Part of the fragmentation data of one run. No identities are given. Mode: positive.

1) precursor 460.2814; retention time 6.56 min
460.2820  999
137.0972  185
255.1659  185
149.0967  181
288.8849  162
293.2262  156
145.0178  153
294.3504  153
251.2183  151
375.2043  149
395.1482  145
408.8348  141
203.0757  140
211.1488  140
243.0961  138
131.0916  134
401.2015  134
154.9423  132
245.0961  132
288.0810  132
321.3941  132
182.1214  130
153.0674  128
277.1230  128
309.9858  128
328.2552  128
149.1331  126
319.1918  126

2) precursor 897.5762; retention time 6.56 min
897.5746  999
420.7212  54
846.1341  53
728.3262  52
179.1477  50
80.9502  47
546.6102  47
812.4568  47
645.2633  47
374.1817  45
668.7339  44
831.4894  44
159.0748  42
814.9009  42
400.2106  41
437.2522  40
895.8872  40
228.0074  39
722.8215  39
258.0766  38
503.3040  38
838.1671  38
492.7717  38
645.7633  37
788.1178  37
655.8503  37
664.5182  37
880.1000  37

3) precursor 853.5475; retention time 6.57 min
853.5478  999
731.8284  37
574.5331  34
282.1233  33
666.2310  33
781.5226  32
141.0545  31
795.5417  31
163.1168  30
562.9559  29
510.3390  29
233.0759  28
289.1823  28
543.1068  28
429.2414  27
579.2745  27
163.0407  27
263.1375  27
485.9116  27
213.1177  27
457.3351  27
708.7116  27
189.1252  26
644.0352  26
142.9022  26
507.0390  25
566.8114  25
648.7523  25

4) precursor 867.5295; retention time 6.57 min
867.5299  999
187.1375  78
685.0810  64
403.2811  59
545.1797  59
739.3929  58
427.2502  56
751.6382  55
265.2086  54
241.1595  53
339.1639  53
377.9366  53
610.7231  53
675.4423  53
501.3076  53
630.3176  53
177.1312  52
308.1844  51
571.3022  51
774.9080  50
319.2202  48
622.2185  48
623.0767  48
682.2793  48
679.6595  47
743.3281  47
703.7562  47
740.3014  47

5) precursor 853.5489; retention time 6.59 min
853.5507  999
795.5345  28
307.1573  23
662.7460  22
422.2069  22
676.6931  21
671.0320  20
213.0974  19
702.6912  19
259.2148  19
192.0921  19
135.1235  19
574.0328  19
126.0649  18
497.3541  18
746.9203  18
661.4163  17
575.5151  17
656.3034  17
305.2405  17
745.0254  17
618.7551  17
293.2293  16
315.2017  16
481.7836  16
297.1503  16
300.8800  16
615.3793  16

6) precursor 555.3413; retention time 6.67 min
555.3423  999
519.3328  514
519.8312  329
131.0701  121
520.3363  77
390.8998  60
520.8479  60
103.0725  58
549.8314  57
383.1019  54
395.7808  54
262.9183  53
448.9732  50
251.1018  48
518.1334  48
131.0506  47
515.4941  47
451.2490  46
368.1879  46
230.1135  45
428.8174  45
519.9646  45
153.0674  44
468.4682  44
280.1834  44
229.1435  43
311.1856  43
501.2677  43

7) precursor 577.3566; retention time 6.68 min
577.3541  999
541.3457  430
541.8475  288
131.0722  98
542.3463  77
429.1756  49
543.3414  48
542.8453  46
275.1665  42
288.1702  42
201.0973  39
176.1537  38
153.0674  37
333.1537  36
516.8445  36
362.4354  34
501.7619  34
86.0968  33
327.3444  33
107.0478  33
557.2616  33
439.3040  32
470.7961  32
504.1471  32
189.1143  32
404.0856  32
408.8550  32
575.3421  32

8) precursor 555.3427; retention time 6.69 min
555.3428  999
519.3313  558
519.8320  262
520.3335  115
131.0698  52
322.8877  38
553.3220  37
230.1149  36
117.0923  33
355.2141  33
327.1898  32
173.0827  31
223.1249  31
259.1356  31
172.0772  30
288.1486  30
487.3147  30
195.1375  28
342.1897  28
444.4855  28
436.0804  28
143.0923  27
210.1015  27
252.1460  27
522.0228  27
163.1193  26
397.0709  26
493.2526  26

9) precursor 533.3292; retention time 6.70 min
533.3278  999
497.3177  452
497.8200  231
498.3232  110
131.0694  56
498.8187  47
201.0976  38
117.0928  30
153.0624  29
372.0350  28
439.2627  28
359.2086  27
403.3624  27
180.0728  27
230.1185  27
99.0793  26
349.2061  26
194.1058  26
132.0766  26
202.0972  25
458.8325  25
321.2443  24
347.2510  24
372.8445  24
373.1671  24
197.0779  24
215.0694  24
525.9499  24

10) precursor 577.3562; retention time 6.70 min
577.3542  999
541.3442  498
541.8479  318
542.3506  237
131.0693  67
557.3301  57
173.0853  46
337.2115  46
415.3005  43
372.3687  41
469.8156  37
512.3211  35
268.2246  35
516.8577  35
444.9760  33
345.2535  32
537.2676  31
385.2244  30
575.3408  30
301.1731  30
317.9073  30
392.1544  30
453.7538  30
201.0948  29
93.0668  29
230.1202  29
293.1033  29
313.1473  29

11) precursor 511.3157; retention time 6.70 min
511.3139  999
475.3032  460
475.8074  248
131.0677  82
476.3116  82
145.0704  67
230.1108  56
201.0935  55
338.2034  54
247.0793  48
355.2136  47
476.8024  44
180.0700  40
446.8578  40
169.0733  39
470.0139  38
103.0765  37
175.1392  36
290.1058  36
368.8708  36
475.9802  36
223.1289  35
314.2106  35
131.0915  35
360.1038  35
327.1715  34
406.2141  33
140.0434  33

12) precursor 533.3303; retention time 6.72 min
533.3291  999
497.3194  741
497.8216  450
131.0702  130
498.3235  100
498.8138  92
230.1134  69
117.0895  68
359.8625  63
315.1911  57
133.0884  55
321.2346  54
194.1059  53
498.7737  53
104.1064  48
487.3236  45
203.0940  44
348.8608  44
347.8998  43
301.8878  42
220.1426  41
420.9905  41
201.0890  40
519.1742  40
97.1124  39
174.0990  39
376.3806  39
434.8568  39

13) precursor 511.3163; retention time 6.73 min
511.3157  999
475.3053  385
475.8068  295
337.2024  80
476.3076  73
131.0678  72
443.2531  56
482.3188  56
475.8882  53
410.2388  47
338.2053  45
174.0885  45
181.0847  44
355.2173  43
343.2251  42
411.2259  41
106.0751  41
153.0709  40
211.1084  40
347.9591  40
374.8280  40
262.9156  39
401.2253  39
385.2292  38
167.0862  37
337.0109  37
180.0642  36
259.1394  36

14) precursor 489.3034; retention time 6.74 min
489.3034  999
453.2940  327
355.2190  216
453.7957  213
220.9328  117
180.0668  112
351.1889  112
393.0565  109
409.1443  76
163.0787  76
172.9729  73
181.0766  70
337.2116  69
202.1079  68
310.1433  66
333.1693  65
342.8863  63
208.1495  62
131.0733  61
142.9354  61
334.3811  60
234.9119  59
441.8073  59
460.9301  59
279.2291  58
307.1642  58
342.3748  58
470.7858  58

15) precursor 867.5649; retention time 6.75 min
867.5661  999
795.5483  47
796.5452  23
593.2572  9
502.2651  8
133.0999  8
179.1025  8
302.3474  7
550.7407  7
672.0419  7
409.2007  7
580.2367  7
864.2278  7
355.2166  7
159.1023  7
265.1957  7
534.4597  7
605.5512  7
678.4164  7
854.3945  7
505.0222  6
533.3618  6
497.0350  6
693.3845  6
710.6871  6
761.2941  6
451.7660  6
796.2758  6

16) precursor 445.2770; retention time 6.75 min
445.2770  999
409.2647  275
409.7686  182
410.2659  140
194.1059  74
324.8604  74
263.9185  72
177.0519  66
164.0780  62
359.8551  62
99.8626  59
179.1504  57
405.2453  57
149.0531  56
188.1505  56
160.1195  56
134.0580  55
170.0337  55
209.0856  55
92.0608  54
108.0828  53
174.0937  53
201.0998  53
262.9315  52
403.3506  52
159.1133  51
229.0713  50
272.9105  49

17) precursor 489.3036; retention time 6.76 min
489.3015  999
453.2884  316
453.7938  231
230.1275  136
95.0856  126
317.1593  125
337.2023  116
369.1871  109
131.0688  92
433.2370  90
201.1031  82
401.1613  79
454.2829  79
325.9075  72
317.2077  71
335.1869  68
352.3636  68
419.1711  68
329.0048  67
117.0881  65
415.8223  64
259.1060  63
431.8938  63
232.1293  62
428.8132  62
129.0556  61
167.9972  61
201.1623  61

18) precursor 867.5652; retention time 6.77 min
867.5652  999
795.5468  62
796.5460  34
131.0735  8
575.2910  8
853.7070  8
855.7198  7
189.1164  6
648.7017  6
857.7098  6
359.2029  5
175.0314  5
326.0331  5
420.9742  5
536.3364  5
132.0744  5
187.1347  5
730.8768  5

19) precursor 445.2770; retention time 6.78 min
445.2784  999
409.2644  323
201.0957  107
194.1101  103
409.7717  101
203.1125  95
331.2101  91
169.1044  80
97.0673  74
77.9679  68
95.0895  68
213.1671  68
233.1086  67
222.9388  64
172.0749  64
223.1305  64
347.1772  64
182.0758  63
173.0854  62
153.0674  61
114.9575  58
112.0496  57
161.0592  57
379.1917  57
308.9088  56
313.1978  56
388.1847  56
181.0844  56

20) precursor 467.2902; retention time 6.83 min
467.2923  999
290.8923  158
438.2965  151
320.8708  141
101.0622  140
323.8081  140
419.1880  136
81.0684  130
95.0838  130
319.2080  130
287.1039  128
351.1634  128
395.8346  128
419.2308  128
442.9242  128
249.0899  126
339.1935  124
379.8601  124
431.7802  124
369.1937  122
160.0593  121
174.0415  121
215.1484  121
382.0096  121
328.1151  117
213.1034  115
404.8336  115
187.0887  113

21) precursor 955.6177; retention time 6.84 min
955.6207  999
611.9476  107
951.1537  105
293.1479  94
308.9545  94
825.9482  92
743.1716  90
679.4374  89
582.0727  87
669.8901  84
117.0882  83
831.6369  83
734.8007  80
736.1863  80
326.1698  79
339.1972  79
787.2929  79
897.6324  79
424.2113  77
805.6891  77
301.2046  74
419.1738  73
563.8200  73
838.6745  73
328.1979  72
418.8849  72
419.0680  72
706.2219  72

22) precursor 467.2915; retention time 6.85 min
467.2912  999
438.2808  174
304.0608  152
201.0918  126
155.1205  104
331.1737  103
310.1293  101
438.7457  100
385.0381  99
335.0540  98
223.1318  94
187.9242  91
283.8824  91
284.8612  90
368.8747  90
438.7915  88
172.1190  86
233.9653  86
380.3597  86
464.2009  86
205.0911  85
191.0603  83
351.1891  83
116.9805  82
230.0742  82
244.1198  81
339.2115  81
419.1788  81

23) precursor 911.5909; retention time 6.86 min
911.5909  999
159.0948  33
295.1251  31
788.1512  31
291.2006  31
783.8264  31
540.2891  30
654.6849  30
321.2408  29
490.3211  29
706.2686  29
775.6828  29
524.7836  28
762.4188  28
675.7161  27
369.1955  26
619.7119  26
739.1983  26
849.2131  26
854.5919  26
328.2155  26
663.0585  25
755.6002  25
871.7864  25
115.0747  25
295.2173  25
526.0732  24
837.0336  24

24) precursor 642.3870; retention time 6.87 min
554.3712  999
554.8737  958
555.3769  367
556.3771  180
555.8818  149
642.3897  119
371.1615  114
552.1036  95
87.0401  93
117.0924  89
639.3771  87
639.8872  82
607.8476  81
331.1971  80
511.2780  80
554.4312  80
151.1549  79
459.3353  79
123.0299  75
353.2336  74
509.3290  73
251.1206  72
319.2025  72
509.8001  70
518.7941  70
151.8548  68
344.0764  68
579.2362  68

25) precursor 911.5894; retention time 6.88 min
911.5893  999
158.9619  63
291.2311  38
663.3089  33
343.2325  32
672.4180  31
544.0941  30
896.6370  30
679.4160  28
700.5797  27
447.2668  27
734.4281  26
490.0131  26
560.9060  26
608.1809  26
610.7132  26
721.2562  25
825.1305  25
909.5874  25
289.1045  25
316.7141  25
249.1053  24
592.7246  24
644.7079  24
385.1824  23
573.0474  23
604.7246  23
614.6842  23

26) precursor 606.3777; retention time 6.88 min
606.3765  999
570.3637  458
570.8665  203
571.3627  109
117.0902  70
603.3954  66
103.0745  66
545.3493  60
355.2259  56
571.8605  53
491.2460  53
248.1587  52
330.0079  51
455.3009  51
406.3264  50
362.0418  49
541.3570  48
230.1104  47
240.9311  46
403.1589  46
121.1015  45
190.0887  45
198.1175  45
237.1537  45
273.2587  45
485.7626  45
261.1259  44
375.9334  44

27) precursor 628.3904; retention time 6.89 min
628.3879  999
592.3773  403
592.8788  281
593.3797  155
593.8875  53
131.0692  51
619.8900  49
569.2087  46
382.8528  45
483.4432  45
447.2878  45
259.1444  44
281.1725  44
593.3152  41
625.3713  41
483.0586  40
279.2334  39
458.2112  39
353.2448  38
194.1170  37
291.1734  35
467.3715  35
141.0223  35
247.1013  35
626.3560  35
115.0747  34
473.2952  34
118.0927  34

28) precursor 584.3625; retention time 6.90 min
584.3630  999
548.3527  578
548.8523  429
549.3522  197
519.3466  75
549.8639  70
467.4274  51
194.1059  51
319.3301  48
377.2489  48
581.3576  48
451.3181  47
329.8887  45
345.2426  45
519.8134  45
463.0067  43
549.2067  43
132.0787  42
237.1567  42
268.1726  42
581.4279  42
131.0734  41
189.1307  41
103.0734  40
412.3797  40
464.2309  40
533.5867  40
115.0757  40

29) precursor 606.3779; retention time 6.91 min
606.3766  999
570.3667  486
570.8665  443
571.3675  129
131.0687  84
570.9639  46
571.8720  43
440.1127  39
424.8213  37
491.8720  35
561.1322  35
259.1324  33
230.1240  33
387.1358  33
443.3382  31
245.7907  31
336.7447  31
385.2163  31
478.4907  31
142.0361  30
571.0405  30
604.3177  30
419.1898  29
527.3281  29
318.2160  29
335.1196  29
603.3654  29
586.7964  29

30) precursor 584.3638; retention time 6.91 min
584.3632  999
548.3513  380
548.8550  332
549.3547  97
549.8558  93
385.2207  64
131.0714  62
115.0763  45
176.1378  39
103.0793  31
181.0805  30
117.0953  29
582.3713  29
429.8554  28
547.8114  27
540.8901  27
383.8571  26
490.2993  26
202.1080  25
432.2699  25
443.2633  25
194.1060  25
424.8459  25
342.8496  23
299.2444  23
400.2227  23
147.0792  23
194.1531  22

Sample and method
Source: Mus musculus
Instrument: maXis
Run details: material: feces; method: C18 reverse phase, positive ESI LC-MS/MS; time: day of treatment: d4; treatment: GOS in drinking water; treatment stage: Treatment
